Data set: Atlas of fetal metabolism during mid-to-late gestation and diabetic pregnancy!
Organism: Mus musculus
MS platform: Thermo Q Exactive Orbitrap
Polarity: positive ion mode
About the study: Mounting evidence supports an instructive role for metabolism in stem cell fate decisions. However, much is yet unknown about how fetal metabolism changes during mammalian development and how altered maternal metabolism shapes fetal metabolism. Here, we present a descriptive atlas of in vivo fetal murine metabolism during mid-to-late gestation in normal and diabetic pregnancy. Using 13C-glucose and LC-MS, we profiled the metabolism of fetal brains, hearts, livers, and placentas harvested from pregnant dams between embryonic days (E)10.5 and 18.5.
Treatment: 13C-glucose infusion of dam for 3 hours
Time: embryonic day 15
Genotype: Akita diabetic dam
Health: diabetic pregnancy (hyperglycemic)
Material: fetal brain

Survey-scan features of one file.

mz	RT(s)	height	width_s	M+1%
212.0573	18	4.4e4	13	-
258.2047	18	6.1e3	61	-
225.1835	18	5.6e3	34	-
404.1797	18	5.4e3	51	-
212.1152	21	1.8e4	78	-
212.0610	28	6.1e4	21	7
171.1193	28	7.3e3	41	-
219.1942	28	4.9e3	51	-
292.0337	28	4.6e3	58	-
306.2982	31	4.0e3	28	-
234.0357	35	6.9e3	58	-
536.1618	35	5.7e3	44	-
408.3654	35	5.1e3	14	-
204.0855	35	4.6e3	24	-
438.0067	35	4.6e3	17	-
173.1276	38	3.9e3	38	-
181.1211	41	5.9e3	38	-
327.0758	41	5.1e3	51	-
211.0954	41	4.9e3	51	-
161.1163	41	4.7e3	37	-
140.0698	41	4.5e3	27	-
241.1433	41	4.2e3	44	-
128.0813	41	4.0e3	44	-
212.1755	45	3.4e4	44	-
239.1475	45	6.5e3	44	-
319.1644	45	5.3e3	61	-
146.1167	45	5.1e3	34	-
241.2149	45	5.0e3	27	-
391.9581	45	4.6e3	54	-
212.1254	48	5.5e4	27	-
212.0529	48	1.3e4	51	-
229.1253	48	6.2e3	34	-
234.1145	48	6.2e3	38	-
201.1839	48	5.4e3	27	-
210.0709	48	5.3e3	44	-
209.0590	48	5.3e3	20	-
166.0490	48	4.6e3	45	-
116.1066	48	4.2e3	44	-
185.1275	48	4.1e3	48	-
234.0634	52	6.1e3	58	-
